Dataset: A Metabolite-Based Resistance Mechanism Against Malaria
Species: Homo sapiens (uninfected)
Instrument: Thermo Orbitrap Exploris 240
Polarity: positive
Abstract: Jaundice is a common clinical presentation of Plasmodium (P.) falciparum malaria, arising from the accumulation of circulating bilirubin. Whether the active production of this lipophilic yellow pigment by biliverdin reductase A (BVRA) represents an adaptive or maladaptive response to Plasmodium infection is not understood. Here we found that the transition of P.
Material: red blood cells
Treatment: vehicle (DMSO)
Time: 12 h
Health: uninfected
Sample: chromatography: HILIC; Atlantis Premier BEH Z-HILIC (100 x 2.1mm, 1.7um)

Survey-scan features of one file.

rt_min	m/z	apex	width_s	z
13.62	337.171	1.6e5	11	-
13.62	74.098	6.8e4	7	-
13.64	850.391	6.7e4	24	-
13.66	799.106	8.8e4	13	-
13.67	841.778	1.6e5	14	-
13.67	142.948	7.3e4	88	-
13.67	844.606	6.5e4	20	-
13.67	261.037	6.4e4	13	-
13.67	243.026	6.3e4	15	-
13.67	892.175	6.1e4	15	-
13.69	837.995	9.8e4	7	-
13.69	896.821	7.6e4	6	-
13.69	723.192	6.8e4	8	-
13.69	887.525	6.6e4	6	-
13.69	888.762	6.3e4	19	-
13.70	374.301	9.5e4	9	-
13.70	841.944	6.7e4	13	-
13.70	723.336	6.7e4	16	-
13.72	351.205	2.2e5	6	-
13.72	796.209	1.6e5	6	-
13.72	846.887	1.0e5	27	-
13.72	103.123	6.3e4	42	-
13.72	837.775	6.2e4	6	-
13.73	799.263	2.4e5	6	-
13.73	146.161	1.4e5	4	-
13.73	798.262	1.2e5	9	-
13.73	891.526	1.1e5	6	-
13.73	891.468	9.0e4	15	-
13.73	218.222	9.0e4	19	-
13.73	889.704	8.9e4	16	-
13.73	896.880	7.2e4	9	-
13.73	802.262	7.1e4	7	-
13.73	366.997	6.1e4	13	-
13.75	843.778	2.1e5	10	-
13.75	373.014	1.4e5	13	-
13.75	146.168	1.3e5	6	-
13.75	837.330	1.2e5	7	-
13.75	112.112	1.0e5	6	-
13.75	796.473	9.7e4	23	-
13.75	888.290	9.3e4	8	-
13.75	757.702	7.7e4	13	-
13.75	839.169	7.6e4	6	-
13.75	843.275	6.1e4	9	-
13.75	190.126	6.0e4	261	-
13.75	144.982	5.9e4	72	-
13.76	225.126	5.1e5	12	-
13.76	203.223	4.8e5	5	-
13.76	129.138	4.0e5	7	-
13.76	138.114	2.3e5	6	-
13.76	889.821	2.0e5	5	-
13.76	893.235	1.8e5	10	-
13.76	483.122	1.6e5	7	-
13.76	888.056	1.1e5	12	-
13.76	385.145	1.0e5	7	-
13.76	843.945	9.3e4	17	-
13.76	893.761	9.3e4	13	-
13.76	893.470	8.8e4	20	-
13.76	155.079	8.4e4	11	-
13.76	177.061	7.8e4	10	-
13.76	277.104	6.6e4	13	-
13.76	840.107	6.4e4	8	-
13.76	218.186	6.3e4	5	-
13.76	321.106	6.2e4	6	-
13.78	357.216	3.0e5	5	-
13.78	147.162	2.2e5	7	-
13.78	891.999	1.9e5	7	-
13.78	840.499	1.7e5	6	-
13.78	265.187	1.7e5	6	-
13.78	134.094	1.4e5	6	-
13.78	796.737	1.2e5	6	-
13.78	891.295	8.4e4	16	-
13.78	845.831	8.3e4	8	-
13.78	838.609	8.2e4	18	-
13.78	891.586	8.2e4	11	-
13.78	401.110	8.1e4	6	-
13.78	799.945	7.8e4	6	-
13.78	891.822	7.7e4	22	-
13.78	882.577	6.7e4	11	-
13.79	72.081	5.3e5	9	-
13.79	843.611	2.6e5	6	-
13.79	842.665	1.5e5	18	-
13.79	896.349	1.5e5	11	-
13.79	893.058	1.3e5	5	-
13.79	759.601	1.2e5	12	-
13.79	888.115	1.2e5	16	-
13.79	838.274	1.2e5	6	2
13.79	885.407	1.1e5	11	-
13.79	891.353	9.9e4	12	-
13.79	896.704	9.5e4	7	-
13.79	892.175	9.3e4	10	-
13.79	275.038	9.1e4	11	-
13.79	890.117	8.3e4	18	-
13.79	800.261	8.1e4	15	-
13.79	857.668	7.9e4	8	-
13.79	797.684	7.7e4	15	-
13.79	121.087	6.5e4	10	-
13.81	843.668	2.8e5	4	-
13.81	891.236	1.8e5	9	-
13.81	688.501	1.2e5	6	-
13.81	842.110	1.2e5	12	2
13.81	794.735	1.0e5	13	-
13.81	896.290	9.1e4	6	-
13.81	846.665	8.5e4	8	-
13.81	887.289	6.7e4	12	-
13.81	888.822	6.4e4	16	-
13.81	802.155	6.1e4	14	-
13.83	893.116	1.8e5	7	-
13.83	843.998	1.4e5	7	-
13.83	850.335	1.0e5	13	-
13.83	889.526	8.0e4	7	-
13.83	857.567	7.7e4	21	-
13.83	844.943	6.4e4	11	-
13.84	799.158	2.5e5	7	-
13.84	842.166	1.2e5	5	-
13.84	721.430	9.4e4	25	-
13.84	840.834	7.0e4	10	-
13.86	844.663	8.3e4	6	-
13.86	837.941	8.1e4	6	-
13.87	846.941	9.7e4	25	-
13.90	857.267	7.9e4	12	-
13.92	347.167	1.3e5	7	-
13.92	802.209	8.5e4	8	-
13.92	857.668	6.8e4	5	-
13.92	888.880	6.4e4	7	-
13.92	796.684	6.3e4	10	-
13.93	799.053	1.5e5	23	-
13.93	794.787	1.2e5	7	-
13.93	723.287	1.0e5	5	-
13.93	756.950	6.7e4	9	-
13.93	887.997	6.1e4	8	1
13.95	844.274	6.9e4	6	-
13.95	758.501	6.7e4	7	-
13.95	779.608	6.4e4	15	-
13.96	844.496	1.0e5	6	-
13.96	374.301	1.0e5	32	-
13.96	758.451	9.8e4	8	-
13.96	794.893	8.0e4	19	-
13.96	842.887	7.3e4	6	-
13.98	335.192	1.9e5	7	-
13.98	896.880	8.1e4	15	-
14.00	896.644	1.3e5	5	-
14.00	843.055	9.3e4	7	-
14.00	798.684	9.2e4	7	-
14.00	756.399	9.0e4	13	-
14.00	802.260	7.2e4	7	-
14.00	894.172	7.1e4	5	-
14.00	885.464	6.4e4	31	-
14.01	858.281	1.1e5	18	-
14.03	375.321	1.4e5	76	1
14.03	844.109	1.0e5	7	2
14.03	805.530	7.0e4	7	-
14.03	798.946	6.2e4	16	-
14.04	798.474	1.1e5	20	-
14.04	795.472	8.4e4	10	-
14.06	839.610	7.6e4	6	-
14.06	887.232	7.1e4	14	-
14.06	839.332	7.0e4	7	-
14.06	723.144	6.9e4	17	-
14.06	838.443	6.2e4	12	-
14.07	847.053	1.3e5	8	-
14.07	798.526	1.2e5	19	-
14.07	759.602	8.9e4	14	-
14.07	846.664	8.6e4	14	3
14.07	885.630	8.5e4	19	-
14.07	894.467	7.1e4	10	-
14.07	892.411	6.5e4	13	-
14.09	838.386	9.2e4	19	-
14.09	896.290	8.7e4	20	-
14.09	795.418	8.2e4	6	-
14.09	794.050	8.0e4	6	-
14.09	888.292	7.9e4	12	-
14.09	891.645	7.9e4	9	-
14.09	886.465	6.1e4	13	-
14.10	797.632	8.2e4	8	-
14.10	845.550	5.9e4	7	-
14.12	800.260	9.0e4	14	-
14.12	840.055	6.6e4	6	-
14.12	838.162	6.3e4	6	-
14.12	796.051	6.3e4	18	-
14.12	794.578	6.0e4	11	-
14.13	798.210	1.1e5	19	-
14.13	891.410	1.1e5	11	-
14.13	796.473	1.1e5	14	-
14.13	894.527	1.0e5	16	-
14.13	888.998	9.0e4	17	-
14.13	279.093	6.2e4	23	-
14.13	847.884	6.1e4	5	-
14.13	845.275	5.9e4	7	-
14.15	608.088	1.9e5	7	-
14.15	797.580	1.2e5	19	-
14.15	837.997	1.0e5	25	-
14.15	800.104	7.5e4	8	-
14.15	852.139	7.2e4	7	-
14.15	885.522	6.8e4	22	-
14.15	800.366	6.7e4	13	-
14.17	890.352	1.4e5	11	-
14.17	850.223	1.1e5	27	-
14.17	798.000	8.7e4	12	-
14.17	800.051	8.3e4	7	-
14.17	795.946	7.1e4	10	-
